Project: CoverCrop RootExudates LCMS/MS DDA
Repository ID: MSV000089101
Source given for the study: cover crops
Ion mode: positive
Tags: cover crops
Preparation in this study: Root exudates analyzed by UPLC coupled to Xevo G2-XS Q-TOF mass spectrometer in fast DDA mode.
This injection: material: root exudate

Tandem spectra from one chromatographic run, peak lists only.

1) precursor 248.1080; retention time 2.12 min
strong (>30%): 149.0354 166.0615
medium (5-30%): 83.0856 121.0392 123.0568 124.0612 166.0700 167.0652
weak (<5%): 104.0422 106.0299 133.0905 139.0481 149.0474 149.0749 150.0368 150.0482 165.0780 174.0541 185.0822 185.1483 203.0755 230.1439

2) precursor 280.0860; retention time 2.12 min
strong (>30%): 132.0817 201.0424 202.0503 202.0625
medium (5-30%): 84.0828 91.0589 116.0656 120.0818 120.0918 129.0742 130.0525 130.0711 136.0600 144.0834 145.0827 170.0957 198.0548 201.0500 206.1274 232.0782 234.1155 235.1164

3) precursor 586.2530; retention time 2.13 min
strong (>30%): 244.1520 262.1767 568.2585 569.2723
medium (5-30%): 155.8339 162.0741 226.1471 244.1700 245.1611 262.1506 262.1642 263.1744 318.0883 406.2155 442.1989 458.1121
weak (<5%): 242.1130 379.0530 476.0936 541.2643 563.0911 576.7614

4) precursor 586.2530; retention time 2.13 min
strong (>30%): 244.1532 262.1610 568.2500 568.2724
medium (5-30%): 112.1189 145.0505 226.1442 245.1557 259.0991 262.1721 263.1646 388.2013 474.4960 532.2411 568.2931 569.2607
weak (<5%): 144.0660 158.1195 166.0623 178.1225 232.1507 583.1550

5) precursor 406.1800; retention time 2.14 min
strong (>30%): 244.1556
medium (5-30%): 162.0747 178.1194 226.1461 245.1598 245.1706
weak (<5%): 96.0396 112.1099 142.0529 146.0536 153.9830 156.0644 156.0777 198.0493 203.0087 223.9905 227.1640 245.1472 256.1638 280.0422 285.9275 389.2013

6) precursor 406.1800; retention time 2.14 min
strong (>30%): 244.1543
medium (5-30%): 226.1443 244.1676 245.1589 245.1752
weak (<5%): 61.0322 97.0323 104.0748 112.1033 115.0446 127.0428 154.0197 162.0750 178.1169 203.8939 211.0432 275.1134 309.1190 322.2180 346.1470 363.2032 388.2039

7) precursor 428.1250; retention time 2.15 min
strong (>30%): 140.0698
medium (5-30%): 116.0726 127.0538 129.0997 142.0565 164.9914 185.0965 234.1172 237.0185 238.0488 244.1489 245.0099 251.0482 252.1107 267.0798 276.1629 295.1833 311.1056 324.0798 340.1478 366.0784 381.0785

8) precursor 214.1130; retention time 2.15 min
strong (>30%): 72.0448 83.0866 85.0302 114.0557 132.0656
medium (5-30%): 55.0539 69.0335 115.0392 115.0564 132.0721
weak (<5%): 53.0408 84.0471 84.0917 86.0624 96.0441 96.0502 97.0308 98.0977 110.0953 115.0458 116.0363 124.1142

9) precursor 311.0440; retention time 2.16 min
strong (>30%): 149.0236 185.0420
medium (5-30%): 69.0345 105.0731 117.0808 120.0827 132.0825 133.0821 133.0876 203.1014 205.1031 251.0565 265.1273 270.0818 275.0402
weak (<5%): 91.0523 97.0337 121.0775 127.0513 145.0890 217.1088 242.0340

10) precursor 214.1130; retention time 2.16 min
strong (>30%): 72.0446 83.0871 85.0297 114.0550 132.0664
medium (5-30%): 55.0573 86.0376 86.0582 98.0957 110.0988 196.1437
weak (<5%): 60.0463 75.0494 84.0437 96.0427 96.0575 98.1033 115.0351 115.0409 115.0620 147.1010 196.1286

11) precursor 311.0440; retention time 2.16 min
strong (>30%): 149.0194 185.0438
medium (5-30%): 81.0373 97.0281 120.0771 121.0850 127.0801 130.0748 131.0744 133.0835 144.0857 149.0308 150.0248 157.0885 179.0341 180.0819 182.0890 189.1176 218.1094 247.1101 265.1242 283.1806

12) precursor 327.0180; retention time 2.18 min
strong (>30%): 120.0795 120.0868 132.0793 132.0883 264.1230 292.1180
medium (5-30%): 87.0311 91.0527 91.0589 97.0313 112.0417 134.0942 143.0587 156.0836 162.0887 166.0880 178.0749 198.0922 202.0962 244.1002 246.1075 246.1164

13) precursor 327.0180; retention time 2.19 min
strong (>30%): 120.0807 132.0809 246.1136 264.1234 292.1193
medium (5-30%): 107.0489 112.0406 117.0563 125.9724 127.0389 130.0648 144.0847 156.0886 161.0670 166.0803 198.0919 202.0860 204.1068 228.1053 244.0913 244.1061 250.1252

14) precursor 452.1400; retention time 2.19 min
strong (>30%): 164.9887 225.0197 258.1390 276.1454 327.0412
medium (5-30%): 97.0287 164.0738 164.9789 210.0778 223.1030 224.0573 225.0010 251.0875 259.1408 291.0161 291.0305 311.0760 321.1199 336.9400 408.2056 416.1606 435.1635

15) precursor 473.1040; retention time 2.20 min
strong (>30%): 347.0957
medium (5-30%): 74.0641 164.9806 217.1137 244.9857 264.0658 318.1857 322.1798 327.1117 327.1305 348.0990 354.9772 387.2295 445.2414
weak (<5%): 247.0123 278.1167 316.1183 323.9777 327.0304 380.0628 392.1113 427.0150

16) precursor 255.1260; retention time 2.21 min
strong (>30%): 70.0653
medium (5-30%): 70.0727 84.0470 105.0793 106.0797 111.1047 112.0889 122.0956 135.0645 153.0677 155.0897 155.0982 168.9841
weak (<5%): 55.0561 95.0471 101.0731 110.0687 123.9923 136.0383 167.9944 174.0856 182.0795

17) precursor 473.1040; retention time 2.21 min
strong (>30%): 347.0955
medium (5-30%): 259.0772 327.1262 348.0959 431.1323
weak (<5%): 149.0254 164.9844 194.1152 209.0502 215.1462 244.9995 310.1429 311.0556 315.0500 316.6987 327.1114 348.0695 359.1527 402.2445 430.1058 455.0670 457.2802

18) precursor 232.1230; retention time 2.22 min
strong (>30%): 85.0292 104.0749 132.0628 132.0741 214.1445
medium (5-30%): 72.0462 76.0268 83.0849 84.0471 85.0244 87.0505 87.0986 106.0678 106.0772 114.0519 114.0584 146.0857 150.0054 150.0117 151.0019 188.1145 188.1277

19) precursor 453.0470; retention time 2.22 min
strong (>30%): 164.9863 327.0396
medium (5-30%): 127.0377 225.0056 261.0120 291.0243 292.0248
weak (<5%): 97.0286 100.1159 127.9657 145.0466 166.9815 225.0166 226.0202 229.0106 249.0074 261.0049 267.0205 288.0009 291.0365 328.0430 361.0811

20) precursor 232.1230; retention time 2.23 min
strong (>30%): 114.0586 132.0656 150.0171 214.1462
medium (5-30%): 69.0312 72.0335 83.0853 85.0266 85.0323 87.0447 94.0635 103.0514 104.0701 104.0740 144.0504 147.0297 149.0142 150.0051 151.0061 159.0530 199.0272 215.1532

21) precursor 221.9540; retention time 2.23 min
strong (>30%): 180.9622 181.9680
medium (5-30%): 93.9806 94.9517 94.9603 97.9950 103.0547 113.0292 120.0805 124.0356 125.0266 126.9393 130.0646 132.0764 133.0310 133.0946 135.0427 137.0832 161.0931 162.0911 162.1338 176.1196

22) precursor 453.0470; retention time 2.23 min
strong (>30%): 164.9873
medium (5-30%): 225.0078 249.0086 291.0173 327.0393 327.0502 328.0459
weak (<5%): 85.0319 165.9858 217.0571 225.0193 261.0053 261.0154 265.0788 268.0226 282.1784 290.8210 291.0357 295.0128 309.0163 317.0744 417.2267

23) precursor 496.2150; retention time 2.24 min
strong (>30%): 214.1404 214.1508 232.1549 478.2280
medium (5-30%): 104.0734 132.0666 133.0538 136.0849 215.1453 233.1575 238.1447 282.0624 287.0604 330.1847 334.2217 341.0369 346.1798 346.1953 364.1945 364.2029 460.2184 479.2326

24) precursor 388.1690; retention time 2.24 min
strong (>30%): 100.1127
medium (5-30%): 83.0856 101.1126 127.0347 127.0432
weak (<5%): 101.1203 128.0435 128.0714 142.0546 169.0671 174.0490 180.9598 187.1444 203.1060 213.0954 232.1657 246.0994 248.0965 260.1122 270.0954 342.0519 348.0029

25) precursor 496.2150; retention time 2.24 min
strong (>30%): 214.1464 232.1560 478.2279
medium (5-30%): 132.0635 150.0873 215.1458 256.0327 478.2443 479.2466
weak (<5%): 72.0443 87.0462 115.0379 172.1347 173.1253 193.9582 197.1440 214.1117 215.1607 233.1590 396.9745 451.0568 478.1974

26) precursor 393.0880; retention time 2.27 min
strong (>30%): 244.1548
medium (5-30%): 226.1431 358.1882 376.1973
weak (<5%): 120.0807 127.0349 128.0862 185.0100 190.1406 196.1343 214.1468 216.1000 228.1617 232.1598 244.0286 245.1574 247.0531 262.1641 276.1219 311.0852

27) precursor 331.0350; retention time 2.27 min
strong (>30%): 151.0380 215.0532
medium (5-30%): 82.0689 97.0297 100.0324 100.0775 120.0850 139.0277 142.0934 151.0499 152.0401 156.0754 163.0624 169.0540 169.0634 179.0569 200.0869 204.0893 215.0632 241.0759 244.0661 313.0566

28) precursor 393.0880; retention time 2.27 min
strong (>30%): 244.1557
medium (5-30%): 226.1469 376.1971
weak (<5%): 96.0431 115.0408 162.0755 170.0865 214.1495 222.9862 246.1284 248.1141 279.1289 357.1105 358.1570 358.1872 375.1295

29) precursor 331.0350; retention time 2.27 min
strong (>30%): 151.0391
medium (5-30%): 86.1008 142.0518 156.0680 215.0457 215.0563 216.0533 241.0726
weak (<5%): 126.0523 126.9524 136.0479 143.0812 169.0475 169.1031 186.0357 197.0702 224.1426 225.1473 226.0443 238.0569 285.0595 314.1096

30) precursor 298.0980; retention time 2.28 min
strong (>30%): 120.0809 132.0797 234.1127
medium (5-30%): 87.0325 91.0545 105.0704 130.0659 131.0475 131.0587 132.0874 144.0808 156.0798 162.0880 198.0907 198.1025 216.1015 216.1120 235.1201 262.1042 262.1169
weak (<5%): 134.0954 170.0965

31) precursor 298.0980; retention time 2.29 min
strong (>30%): 120.0810 132.0803 234.1137
medium (5-30%): 91.0569 103.0540 105.0714 130.0656 131.0589 144.0811 156.0813 162.0948 198.0914 216.1017 235.1124 262.1070
weak (<5%): 87.0342 114.0530 121.0839 133.0820 134.0961 176.0719 181.0701

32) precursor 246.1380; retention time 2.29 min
strong (>30%): 99.0444 228.1616
medium (5-30%): 60.0441 69.0345 83.0877 88.0366 98.0659 101.1179 103.0567 112.1110 114.0491 118.0659 128.0685 130.0693 135.0510 146.0816 151.0466 203.0863 205.0789 211.1689 229.1726 246.1354

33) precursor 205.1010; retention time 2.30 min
strong (>30%): 78.0373 118.0639 123.0563 124.0383 124.0463
medium (5-30%): 78.0298 80.0506 81.0740 83.0839 91.0505 106.0294 107.0743 119.0735 122.9593 130.0632 135.1089 143.0634 145.0907 146.0656 150.0198 160.1135 176.1085

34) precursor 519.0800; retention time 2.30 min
strong (>30%): 180.0218 222.0334
medium (5-30%): 181.0234
weak (<5%): 102.0592 134.0465 145.0500 162.0117 208.0722 209.9847 246.0289 249.0474 284.0467 288.0433 291.0738 297.0340 339.0550 342.0804 343.0821 350.6725 357.0530 377.1063 430.1057

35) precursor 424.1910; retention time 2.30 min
strong (>30%): 244.1548 406.2051
medium (5-30%): 104.9963 112.1124 114.0663 215.0771 221.1116 226.1390 245.1468 245.1575 245.1694 406.2234 407.2128
weak (<5%): 116.0764 175.0146 234.0075 263.0212 263.0479 310.9946 335.1374 379.1049 384.0082

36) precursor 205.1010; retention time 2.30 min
strong (>30%): 106.0313 123.0548 124.0405
medium (5-30%): 78.0319 78.0384 83.0933 106.0245 115.0553 117.0631 117.0773 118.0629 118.0703 122.0784 124.0510 127.0342 132.0470 132.0757 142.0708 143.0724 150.0104 159.0536 188.1057

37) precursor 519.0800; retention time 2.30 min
strong (>30%): 180.0193 180.0286 222.0386
medium (5-30%): 181.0178 222.0266 311.0497
weak (<5%): 152.0276 181.0299 204.0962 205.9959 240.1108 246.0329 247.0322 288.0657 293.0310 320.1192 339.0390 357.0514 358.0530 399.0585 399.0751 492.7114

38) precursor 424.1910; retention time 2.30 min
strong (>30%): 244.1554 406.2053
medium (5-30%): 95.0667 112.1137 245.1556 280.0956 407.2117
weak (<5%): 96.0484 126.0970 145.0631 174.1040 185.0995 231.0921 241.0860 248.0374 249.1651 289.0110 291.1219 308.1250 314.0951 362.8276 388.1493

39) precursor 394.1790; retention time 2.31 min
strong (>30%): 244.1546
medium (5-30%): 226.1439 245.1590 376.1970
weak (<5%): 144.0667 162.0789 227.1474 262.1605 262.1704 358.1890 377.1961

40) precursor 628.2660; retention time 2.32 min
strong (>30%): 214.1451 610.2711 611.2751
medium (5-30%): 232.1549 232.1700 346.1901
weak (<5%): 199.0593 210.0780 211.0628 215.1423 215.1521 233.1563 347.1993 364.1923 400.9825 406.2235 429.1007 449.0382 477.7221 496.2502 537.5654 611.2477

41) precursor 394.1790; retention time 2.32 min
strong (>30%): 244.1540
medium (5-30%): 226.1433 245.1602 376.1972
weak (<5%): 144.0648 227.1432 262.1639 358.1884

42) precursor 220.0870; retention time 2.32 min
strong (>30%): 90.0534 98.0263 113.0638 124.0757 138.0544
medium (5-30%): 70.0304 70.0631 72.0425 95.0506 96.0770 96.0830 100.0343 116.0320 132.0567 132.1037 133.0278 142.0796 145.0660 159.0233 162.0151 162.9771 202.1058

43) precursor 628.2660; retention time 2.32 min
strong (>30%): 214.1440 232.1548 610.2725
medium (5-30%): 364.1983 611.2722
weak (<5%): 73.0285 97.0278 115.0391 211.0705 215.1504 220.1308 233.1606 265.1149 283.1071 332.1378 346.1917 427.0190 429.9522 496.2356 591.2119 610.3270 620.2327

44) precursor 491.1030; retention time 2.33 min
strong (>30%): 260.1059 376.1002
medium (5-30%): 86.0308 286.0834 377.0961 377.1206 407.1552 407.1782 473.1263
weak (<5%): 70.0652 175.1157 227.2246 229.1240 292.1177 302.0940 311.1257 329.0804 358.0930 371.0886 375.1283 409.1415 474.1337

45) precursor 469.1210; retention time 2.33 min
strong (>30%): 146.0597 174.0549 188.0716 216.0665
medium (5-30%): 70.0308 128.0488 128.0587 134.0442 147.0645 192.0692 196.0805 243.0744 254.0847 261.0780 261.0903 261.1049 289.0842 290.1217 303.0970 307.0919 349.1064 424.1303

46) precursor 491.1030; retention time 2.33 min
strong (>30%): 260.1039 376.1002
medium (5-30%): 286.0831 358.0864 371.0986 376.1147 377.1073 407.1546 407.1682
weak (<5%): 86.0355 86.0400 202.0556 279.1047 304.0919 329.0724 330.1046 335.1384 358.1039 389.1482 402.1335 433.1210 473.1197

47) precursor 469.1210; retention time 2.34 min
strong (>30%): 146.0605 174.0556 188.0706 216.0670
medium (5-30%): 70.0304 134.0530 188.0829 189.0706 192.0649 212.0753 217.0742 243.0761 261.0778 261.0860 289.0817 290.1024 303.1013 307.0937 308.0948 331.0876 349.1027 385.0968

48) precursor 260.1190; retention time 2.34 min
strong (>30%): 118.0498
medium (5-30%): 68.0498 68.0551 81.0345 83.0911 87.0319 96.0454 110.0971 114.0583 124.0459 132.0649 142.0488 142.1249 143.0414 143.1211 160.0596 160.9849 178.0684 226.1568 243.1466
weak (<5%): 114.0491 118.9312

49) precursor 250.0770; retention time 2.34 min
strong (>30%): 124.0425 168.0289
medium (5-30%): 83.0870 96.0495 122.0225 122.0299 131.0453 143.0193 149.0203 149.9088 150.0159 151.0536 163.0410 163.0950 169.0445 171.0179 189.1365 208.0815 232.0757 233.0122 233.1083
weak (<5%): 146.9760

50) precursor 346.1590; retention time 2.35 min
strong (>30%): 214.1435
medium (5-30%): 81.0679 83.0534 99.0478 100.1142 108.0394 132.0607 132.0732 132.0797 139.0864 148.0824 178.1312 186.1159 187.0870 188.0954 200.0036 215.1437 245.1050 246.1022 263.1625 285.0842 330.0946

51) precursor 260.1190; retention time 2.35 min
strong (>30%): 100.0416 118.0495 242.1366
medium (5-30%): 72.0429 72.0476 81.0343 83.0862 84.0834 88.0788 114.0575 114.0643 127.0507 132.0660 133.0274 140.1071 142.0426 156.0965 156.1082 160.0563 214.0891 224.1277 243.0826

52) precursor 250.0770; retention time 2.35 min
strong (>30%): 168.0327
medium (5-30%): 83.0848 94.0647 122.0239 122.9592 124.0358 124.0453 133.0569 149.0386 150.0124 151.0509 192.0574 202.0326 232.0949
weak (<5%): 113.9789 130.0296 144.0838 149.0261 169.0359 174.0618 204.0725 206.1169

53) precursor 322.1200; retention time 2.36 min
strong (>30%): 258.1343
medium (5-30%): 128.1101 164.1099 171.0584 210.1092 240.1230 259.1354 286.1265 286.1392 304.1419
weak (<5%): 86.1018 111.0406 116.1058 126.0548 128.0766 145.0489 210.1257 214.1116 230.1356 259.1494 276.1482 304.2062

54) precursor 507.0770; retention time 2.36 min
strong (>30%): 192.0904 193.0704 233.0432 245.1563 261.0892 271.0451 276.0898 282.1199 309.0148 311.1981 342.1293 343.0613 344.0639 356.1720 371.1372 375.1837 391.0461 391.0806 393.0992 404.7868 425.1021 463.1086

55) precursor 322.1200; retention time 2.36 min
strong (>30%): 258.1336
medium (5-30%): 111.0431 128.1080 164.1157 172.0592 240.1183 240.1284 240.1363 259.1330 259.1425 286.1331
weak (<5%): 91.0550 96.0472 98.0992 103.0581 126.0551 128.0686 162.0908 164.1027 210.1164 212.1314 258.1545

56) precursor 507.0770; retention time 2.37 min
strong (>30%): 301.0549 391.0848 463.1034
medium (5-30%): 155.0880 214.0929 219.1447 244.0255 251.1070 256.1625 258.1138 289.0569 295.0991 318.1531 332.0713 340.0500 389.1780 400.1595 406.2071 420.0927 464.1131 474.1187 489.1758

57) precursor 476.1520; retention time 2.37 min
strong (>30%): 152.0710 170.0812 458.1673
medium (5-30%): 103.0435 127.0410 134.0612 153.0768 440.1480 459.1747
weak (<5%): 106.0612 106.0682 108.0807 124.0766 136.0767 145.0478 164.0778 214.1177 296.1123 315.1402 332.1400 396.1749 459.1599

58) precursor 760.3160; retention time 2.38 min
strong (>30%): 742.3163 760.3228
medium (5-30%): 214.1416 743.3118 743.3419
weak (<5%): 85.0309 85.0373 97.0274 211.0692 232.1488 232.1604 233.1643 244.1664 246.1379 346.1958 364.2069 393.4774 438.1847 553.0378 610.2664 647.2340 744.3058

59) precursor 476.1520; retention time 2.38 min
strong (>30%): 152.0707 170.0822
medium (5-30%): 106.0671 124.0743 127.0385 136.0808 145.0506 153.0766 440.1550 458.1681 459.1596 459.1765
weak (<5%): 108.0843 123.0682 134.0568 134.0654 171.0807 187.0656 296.1123 332.1381 396.1603 422.1648

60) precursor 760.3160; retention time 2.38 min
strong (>30%): 742.3152 760.3245
medium (5-30%): 214.1452 232.1524 232.1612 743.3060
weak (<5%): 85.0280 97.0312 199.0627 233.1582 250.1003 346.1867 553.0217 578.2457 610.2839 628.2877 629.2714 630.2971 633.2806 699.2350 701.3090 743.3442
